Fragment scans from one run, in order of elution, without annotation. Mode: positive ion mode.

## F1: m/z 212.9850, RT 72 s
137.002 (999)
146.007 (619)
116.006 (241)
176.008 (176)
107.001 (155)
97.995 (140)
135.053 (101)
189.924 (80)
135.010 (74)
177.016 (70)
134.031 (69)
152.972 (67)
147.005 (66)
154.989 (66)

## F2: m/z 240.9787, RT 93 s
162.974 (999)
180.982 (570)
181.980 (105)
198.999 (78)
204.044 (62)
164.030 (60)
127.026 (59)
184.128 (56)
134.980 (53)
152.955 (51)
164.946 (48)
164.970 (48)
122.165 (46)
140.993 (42)

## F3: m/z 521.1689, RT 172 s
303.075 (999)
301.089 (479)
259.048 (270)
241.104 (237)
304.077 (229)
189.043 (194)
215.058 (152)
321.086 (152)
233.069 (136)
302.092 (135)
171.031 (129)
217.037 (128)
305.084 (118)
301.162 (113)

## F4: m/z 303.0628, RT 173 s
301.089 (999)
207.060 (140)
215.061 (131)
259.049 (124)
138.023 (100)
158.045 (92)
205.092 (92)
238.110 (83)
264.111 (83)
127.007 (80)
137.018 (77)
225.120 (77)
224.068 (76)
123.044 (74)

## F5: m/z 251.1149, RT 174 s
153.055 (999)
249.114 (525)
134.978 (309)
149.097 (247)
223.072 (240)
234.741 (192)
157.021 (189)
202.046 (189)
208.029 (189)
141.021 (182)
183.070 (182)
187.106 (182)
249.174 (179)
129.092 (175)

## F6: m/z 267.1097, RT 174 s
265.143 (999)
193.119 (633)
205.096 (591)
265.106 (521)
195.059 (471)
199.030 (436)
100.087 (422)
261.002 (422)
203.060 (415)
210.085 (415)
169.020 (408)
195.078 (408)
209.072 (401)
93.032 (394)

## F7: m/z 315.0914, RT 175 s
221.079 (999)
313.176 (720)
282.150 (492)
217.108 (470)
237.144 (441)
210.900 (419)
235.072 (419)
143.085 (404)
238.088 (389)
260.125 (389)
225.072 (382)
237.113 (382)
133.096 (375)
168.067 (375)

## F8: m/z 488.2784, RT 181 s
255.120 (999)
269.133 (225)
256.125 (151)
241.102 (144)
413.268 (139)
188.089 (128)
255.155 (99)
217.105 (98)
280.062 (96)
414.274 (91)
373.669 (85)
470.290 (85)
115.024 (81)
359.155 (79)

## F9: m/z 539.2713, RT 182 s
283.079 (999)
339.156 (202)
341.168 (196)
139.012 (136)
315.104 (100)
239.088 (97)
281.133 (94)
251.124 (89)
283.147 (89)
284.080 (70)
261.099 (61)
281.093 (54)
149.158 (53)
279.120 (49)

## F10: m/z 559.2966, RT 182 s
315.105 (999)
139.012 (718)
327.140 (577)
357.162 (459)
339.155 (377)
341.165 (353)
557.306 (331)
223.070 (281)
269.132 (239)
316.109 (218)
137.057 (160)
299.120 (159)
265.106 (141)
283.073 (126)

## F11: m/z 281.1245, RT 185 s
239.089 (999)
279.160 (462)
240.089 (183)
205.129 (181)
223.124 (177)
153.051 (144)
220.103 (127)
150.066 (119)
254.073 (117)
157.008 (115)
212.092 (114)
248.882 (114)
101.003 (112)
132.088 (108)

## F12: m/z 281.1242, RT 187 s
239.087 (999)
135.080 (605)
153.051 (581)
279.162 (581)
217.161 (493)
223.134 (462)
263.122 (443)
183.068 (418)
138.064 (400)
164.847 (400)
279.194 (400)
167.075 (381)
169.051 (362)
223.044 (356)

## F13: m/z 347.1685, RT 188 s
269.137 (999)
270.139 (106)
345.162 (49)
271.141 (47)
331.187 (43)
132.996 (42)
105.070 (40)
205.089 (40)
287.139 (34)
215.123 (34)
313.183 (34)
310.176 (32)
301.137 (32)
201.094 (31)

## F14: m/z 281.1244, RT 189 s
223.132 (999)
153.054 (939)
203.107 (727)
239.088 (599)
263.164 (408)
204.109 (383)
279.160 (340)
167.065 (327)
224.133 (315)
279.191 (306)
140.037 (263)
201.120 (251)
134.051 (247)
265.154 (242)

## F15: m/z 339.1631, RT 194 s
180.136 (999)
337.160 (125)
181.138 (97)
260.125 (81)
221.109 (75)
255.083 (73)
255.999 (59)
301.223 (54)
133.108 (53)
203.085 (52)
328.157 (51)
158.072 (50)
229.072 (50)
238.018 (50)

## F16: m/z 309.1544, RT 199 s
307.188 (999)
119.086 (624)
290.181 (473)
272.191 (447)
307.091 (440)
246.209 (421)
229.072 (394)
158.152 (388)
164.085 (375)
193.047 (375)
253.160 (375)
219.098 (361)
265.201 (348)
123.084 (342)

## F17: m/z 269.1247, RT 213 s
139.071 (999)
165.065 (765)
238.171 (733)
177.144 (638)
267.163 (616)
123.045 (595)
151.033 (584)
225.119 (563)
125.098 (542)
155.075 (542)
116.935 (532)
185.132 (532)
225.222 (532)
233.189 (532)

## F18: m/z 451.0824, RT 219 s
315.146 (999)
297.132 (858)
133.075 (764)
323.236 (764)
279.157 (752)
405.191 (741)
307.088 (682)
363.178 (658)
340.709 (623)
347.144 (623)
136.099 (611)
302.150 (611)
385.162 (611)
289.143 (600)

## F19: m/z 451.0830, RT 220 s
407.079 (999)
449.252 (841)
243.049 (579)
408.071 (563)
175.050 (507)
187.110 (500)
167.151 (492)
269.046 (492)
400.359 (468)
147.119 (452)
199.010 (428)
353.654 (428)
412.210 (420)
432.321 (420)

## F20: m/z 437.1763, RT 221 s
371.885 (999)
147.036 (890)
185.056 (890)
181.094 (874)
320.310 (859)
223.816 (843)
196.124 (812)
291.126 (780)
329.227 (780)
167.087 (765)
194.087 (765)
235.982 (765)
369.770 (765)
56.911 (749)

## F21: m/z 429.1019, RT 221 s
385.091 (999)
193.050 (745)
149.024 (583)
237.077 (581)
341.064 (545)
386.095 (316)
342.067 (174)
269.044 (172)
281.098 (127)
194.057 (119)
297.043 (108)
360.078 (93)
150.030 (84)
219.066 (82)

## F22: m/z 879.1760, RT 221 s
451.099 (999)
452.102 (230)
453.106 (102)
454.164 (61)
453.162 (50)
437.192 (26)
461.235 (24)
612.708 (22)
285.165 (21)
465.192 (20)
165.079 (20)
538.234 (20)
493.072 (20)
534.382 (19)

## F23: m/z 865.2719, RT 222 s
437.193 (999)
438.196 (264)
453.166 (119)
439.196 (38)
440.193 (18)
455.167 (14)
454.171 (12)

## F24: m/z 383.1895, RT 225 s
193.050 (999)
237.075 (829)
137.059 (775)
279.158 (469)
364.859 (442)
309.204 (415)
149.026 (401)
295.163 (387)
152.921 (367)
136.980 (360)
217.025 (353)
343.081 (353)
375.143 (353)
195.128 (347)

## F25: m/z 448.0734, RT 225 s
429.118 (999)
430.113 (314)
212.022 (258)
435.087 (251)
385.085 (221)
199.013 (206)
193.050 (183)
383.200 (154)
386.102 (154)
206.058 (133)
421.219 (133)
190.015 (131)
145.031 (127)
234.122 (127)

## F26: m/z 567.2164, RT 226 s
245.082 (999)
346.089 (817)
441.136 (802)
364.050 (757)
340.023 (742)
133.100 (726)
152.946 (726)
309.132 (726)
232.960 (711)
350.161 (711)
181.090 (681)
221.072 (681)
119.090 (666)
192.980 (666)

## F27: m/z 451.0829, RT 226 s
211.070 (999)
374.218 (999)
201.056 (965)
333.207 (965)
421.105 (965)
291.248 (931)
239.046 (897)
449.293 (897)
348.866 (881)
407.064 (847)
428.083 (847)
220.146 (830)
327.144 (830)
107.097 (813)

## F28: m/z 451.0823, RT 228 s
160.994 (999)
135.079 (832)
375.177 (781)
342.081 (756)
211.026 (743)
355.134 (730)
133.047 (691)
283.163 (678)
323.142 (666)
136.987 (653)
233.164 (653)
222.064 (640)
291.153 (615)
313.696 (615)

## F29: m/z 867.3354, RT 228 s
437.193 (999)
453.167 (554)
438.196 (214)
454.171 (155)
439.200 (60)
455.166 (56)
438.262 (40)
437.137 (24)
451.121 (22)
255.803 (18)
393.213 (17)
167.118 (16)
231.072 (16)
269.066 (16)

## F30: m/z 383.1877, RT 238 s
381.262 (999)
305.168 (849)
255.120 (623)
139.073 (616)
251.121 (568)
219.059 (465)
265.143 (465)
381.202 (451)
147.088 (438)
322.130 (411)
381.137 (397)
301.225 (383)
336.905 (383)
205.087 (376)

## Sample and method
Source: Cyanobacteria
Mass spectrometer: maXis
Preparation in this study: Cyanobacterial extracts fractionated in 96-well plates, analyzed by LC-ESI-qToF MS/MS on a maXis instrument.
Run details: method: LC-ESI-qToF MS/MS, maXis
Title: Cyanobacteria
Repository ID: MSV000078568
